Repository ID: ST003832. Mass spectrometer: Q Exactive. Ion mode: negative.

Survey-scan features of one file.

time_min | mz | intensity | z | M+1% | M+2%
10.03 | 748.138 | 5.8e4 | - | - | -
10.03 | 381.084 | 5.6e4 | - | - | -
10.03 | 388.034 | 5.6e4 | - | - | -
10.03 | 83.025 | 5.2e4 | - | - | -
10.03 | 364.041 | 5.0e4 | - | - | -
10.03 | 229.012 | 4.9e4 | - | - | -
10.03 | 354.074 | 4.7e4 | - | - | -
10.03 | 374.029 | 4.3e4 | - | - | -
10.03 | 390.999 | 4.2e4 | - | - | -
10.06 | 412.067 | 7.3e4 | - | - | -
10.06 | 147.024 | 7.0e4 | - | - | -
10.06 | 205.036 | 6.6e4 | - | - | -
10.06 | 159.030 | 4.8e4 | - | - | -
10.06 | 394.081 | 4.4e4 | - | - | -
10.08 | 175.018 | 5.6e5 | - | - | -
10.08 | 389.034 | 1.8e5 | - | - | -
10.08 | 382.081 | 1.1e5 | - | - | -
10.08 | 407.045 | 9.1e4 | - | - | -
10.08 | 380.065 | 7.1e4 | - | - | -
10.08 | 153.020 | 7.1e4 | - | - | -
10.08 | 527.107 | 6.5e4 | 1 | 45 | -
10.08 | 785.126 | 5.8e4 | - | - | -
10.08 | 156.067 | 5.7e4 | - | - | -
10.08 | 160.026 | 5.2e4 | - | - | -
10.08 | 307.048 | 4.5e4 | - | - | -
10.10 | 495.081 | 1.2e5 | 1 | 24 | -
10.10 | 238.979 | 1.1e5 | - | - | -
10.10 | 367.029 | 6.0e4 | - | - | -
10.10 | 385.017 | 4.7e4 | - | - | -
10.11 | 127.999 | 2.4e5 | - | - | -
10.11 | 376.058 | 2.1e5 | - | - | -
10.11 | 249.062 | 1.6e5 | - | - | -
10.11 | 267.073 | 1.4e5 | - | - | -
10.11 | 259.023 | 1.3e5 | - | - | -
10.11 | 360.027 | 1.2e5 | - | - | -
10.11 | 157.087 | 1.0e5 | - | - | -
10.11 | 122.025 | 7.9e4 | - | - | -
10.11 | 188.020 | 6.0e4 | - | - | -
10.11 | 319.032 | 5.4e4 | - | - | -
10.11 | 241.218 | 5.4e4 | - | - | -
10.11 | 449.987 | 5.0e4 | - | - | -
10.11 | 624.042 | 4.6e4 | 1 | 25 | -
10.13 | 174.013 | 1.5e5 | - | - | -
10.13 | 138.020 | 1.2e5 | - | - | -
10.13 | 228.997 | 6.3e4 | - | - | -
10.13 | 180.990 | 6.1e4 | - | - | -
10.13 | 219.052 | 4.2e4 | - | - | -
10.16 | 83.014 | 4.4e5 | - | - | -
10.16 | 191.011 | 1.8e5 | - | - | -
10.16 | 158.083 | 7.8e4 | - | - | -
10.16 | 208.986 | 7.5e4 | - | - | -
10.16 | 129.092 | 6.9e4 | - | - | -
10.16 | 314.042 | 6.8e4 | - | - | -
10.16 | 121.041 | 6.5e4 | - | - | -
10.16 | 144.067 | 5.8e4 | - | - | -
10.16 | 142.015 | 5.7e4 | - | - | -
10.16 | 173.082 | 5.6e4 | - | - | -
10.16 | 447.992 | 4.8e4 | - | - | -
10.17 | 279.053 | 7.5e4 | - | - | -
10.18 | 429.021 | 1.2e5 | 1 | 32 | 20
10.18 | 134.047 | 1.1e5 | - | - | -
10.18 | 283.265 | 1.0e5 | - | - | -
10.18 | 126.020 | 7.6e4 | - | - | -
10.18 | 346.057 | 6.9e4 | - | - | -
10.18 | 112.040 | 6.5e4 | - | - | -
10.18 | 454.572 | 6.4e4 | - | - | -
10.18 | 421.044 | 5.6e4 | - | - | -
10.18 | 158.010 | 4.1e4 | - | - | -
10.20 | 339.058 | 5.6e5 | 1 | 19 | -
10.20 | 324.026 | 4.5e4 | - | - | -
10.20 | 175.039 | 9.9e4 | - | - | -
10.20 | 94.030 | 5.2e4 | - | - | -
10.20 | 82.030 | 4.8e4 | - | - | -
10.20 | 127.052 | 4.5e4 | - | - | -
10.23 | 96.009 | 1.2e5 | - | - | -
10.23 | 166.044 | 1.2e5 | - | - | -
10.23 | 115.077 | 1.1e5 | - | - | -
10.23 | 275.041 | 9.5e4 | - | - | -
10.23 | 233.155 | 7.7e4 | - | - | -
10.23 | 805.091 | 7.4e4 | - | - | -
10.23 | 323.029 | 6.4e4 | - | - | -
10.23 | 453.016 | 5.1e4 | - | - | -
10.23 | 790.144 | 4.6e4 | - | - | -
10.23 | 235.171 | 4.5e4 | - | - | -
10.23 | 172.026 | 4.4e4 | - | - | -
10.25 | 302.534 | 3.5e5 | - | - | -
10.25 | 394.053 | 2.9e5 | 1 | 18 | 8
10.25 | 248.974 | 2.1e5 | - | - | -
10.25 | 143.108 | 1.5e5 | - | - | -
10.25 | 147.024 | 1.5e5 | - | - | -
10.25 | 111.020 | 1.1e5 | - | - | -
10.25 | 191.090 | 1.0e5 | - | - | -
10.25 | 100.986 | 9.0e4 | - | - | -
10.25 | 129.014 | 8.1e4 | - | - | -
10.25 | 147.077 | 7.9e4 | - | - | -
10.25 | 366.058 | 5.8e4 | - | - | -
10.25 | 200.025 | 5.0e4 | - | - | -
10.25 | 273.038 | 4.6e4 | - | - | -
10.27 | 303.033 | 3.9e5 | - | - | -
10.27 | 346.047 | 9.2e4 | - | - | -
10.27 | 385.089 | 5.5e4 | - | - | -
10.27 | 630.056 | 4.6e4 | - | - | -
10.27 | 244.986 | 4.1e4 | - | - | -
10.28 | 303.531 | 3.1e5 | 1 | 8 | -
10.28 | 440.074 | 1.2e5 | - | - | -
10.28 | 409.009 | 1.1e5 | - | - | -
10.28 | 614.141 | 1.1e5 | - | - | -
10.28 | 129.025 | 1.1e5 | - | - | -
10.28 | 114.056 | 8.7e4 | - | - | -
10.28 | 397.044 | 8.6e4 | - | - | -
10.28 | 613.144 | 7.0e4 | - | - | -
10.28 | 348.048 | 5.3e4 | - | - | -
10.28 | 136.041 | 4.8e4 | - | - | -
10.30 | 364.058 | 1.3e5 | - | - | -
10.30 | 365.054 | 5.1e5 | - | - | -
10.30 | 175.033 | 4.6e5 | - | - | -
10.30 | 387.068 | 3.1e5 | 1 | 13 | -
10.30 | 381.049 | 2.8e5 | 1 | 10 | -
10.30 | 331.049 | 2.5e5 | - | - | -
10.30 | 395.029 | 2.3e5 | 1 | 23 | -
10.30 | 279.053 | 1.9e5 | - | - | -
10.30 | 168.991 | 1.9e5 | - | - | -
10.30 | 130.999 | 1.9e5 | - | - | -
10.30 | 345.024 | 1.8e5 | 1 | 13 | -
10.30 | 334.047 | 1.7e5 | - | - | -
10.30 | 191.029 | 1.7e5 | - | - | -
10.30 | 211.035 | 1.6e5 | - | - | -
10.30 | 258.039 | 1.4e5 | - | - | -
10.30 | 318.053 | 1.1e5 | - | - | -
10.30 | 394.033 | 1.1e5 | - | - | -
10.30 | 190.950 | 1.1e5 | - | - | -
10.30 | 204.999 | 1.1e5 | - | - | -
10.30 | 102.028 | 1.0e5 | - | - | -
10.30 | 291.053 | 8.6e4 | - | - | -
10.30 | 175.049 | 8.5e4 | - | - | -
10.30 | 137.034 | 8.3e4 | - | - | -
10.30 | 628.060 | 8.3e4 | - | - | -
10.30 | 129.024 | 7.5e4 | - | - | -
10.30 | 128.981 | 7.0e4 | - | - | -
10.30 | 330.052 | 6.7e4 | - | - | -
10.30 | 440.999 | 5.9e4 | - | - | -
10.30 | 804.092 | 5.9e4 | - | - | -
10.30 | 100.988 | 5.5e4 | - | - | -
10.30 | 234.992 | 4.9e4 | - | - | -
10.30 | 523.075 | 4.9e4 | - | - | -
10.30 | 332.063 | 4.8e4 | - | - | -
10.30 | 254.249 | 4.8e4 | - | - | -
10.30 | 160.026 | 4.4e4 | - | - | -
10.30 | 169.099 | 4.3e4 | - | - | -
10.30 | 187.098 | 4.2e4 | - | - | -
10.30 | 376.022 | 4.1e4 | - | - | -
10.32 | 429.059 | 1.7e5 | - | - | -
10.32 | 610.078 | 1.3e5 | - | - | -
10.33 | 424.043 | 3.2e5 | - | - | -
10.33 | 191.011 | 2.0e5 | - | - | -
10.33 | 377.018 | 1.9e5 | - | - | -
10.33 | 379.031 | 1.6e5 | - | - | -
10.33 | 217.016 | 1.6e5 | - | - | -
10.33 | 100.012 | 1.2e5 | - | - | -
10.33 | 406.045 | 8.0e4 | - | - | -
10.33 | 208.047 | 7.0e4 | - | - | -
10.33 | 505.032 | 5.1e4 | - | - | -
10.35 | 291.084 | 2.1e5 | - | - | -
10.35 | 615.138 | 9.7e4 | 1 | 54 | -
10.35 | 461.025 | 6.7e4 | - | - | -
10.35 | 83.014 | 5.6e5 | - | - | -
10.35 | 149.034 | 2.5e5 | - | - | -
10.35 | 147.024 | 1.4e5 | - | - | -
10.35 | 146.983 | 9.4e4 | - | - | -
10.35 | 147.078 | 9.3e4 | - | - | -
10.35 | 304.033 | 6.9e4 | - | - | -
10.35 | 629.058 | 6.6e4 | - | - | -
10.35 | 203.031 | 6.2e4 | - | - | -
10.35 | 146.025 | 5.3e4 | - | - | -
10.37 | 428.058 | 5.9e5 | - | - | -
10.37 | 426.043 | 1.6e5 | - | - | -
10.37 | 443.015 | 1.6e5 | 1 | 21 | -
10.37 | 520.992 | 5.7e4 | - | - | -
10.38 | 425.004 | 1.8e5 | - | - | -
10.38 | 95.980 | 1.6e5 | - | - | -
10.38 | 755.082 | 1.6e5 | - | - | -
10.38 | 152.981 | 1.5e5 | - | - | -
10.38 | 361.040 | 8.5e4 | - | - | -
10.38 | 471.026 | 8.0e4 | - | - | -
10.38 | 239.017 | 6.6e4 | - | - | -
10.38 | 86.033 | 5.4e4 | - | - | -
10.38 | 156.031 | 5.0e4 | - | - | -
10.38 | 128.008 | 4.9e4 | - | - | -
10.38 | 202.073 | 4.6e4 | - | - | -
10.38 | 304.068 | 4.4e4 | - | - | -
10.38 | 757.075 | 4.2e4 | - | - | -
10.38 | 377.034 | 4.2e4 | - | - | -
10.40 | 279.054 | 1.3e5 | - | - | -
10.40 | 405.030 | 1.9e5 | - | - | -
10.40 | 343.029 | 1.3e5 | - | - | -
10.40 | 249.027 | 8.1e4 | - | - | -
10.40 | 185.082 | 7.6e4 | - | - | -
10.40 | 318.053 | 7.1e4 | - | - | -
10.40 | 124.020 | 5.6e4 | - | - | -
10.40 | 489.037 | 4.9e4 | - | - | -
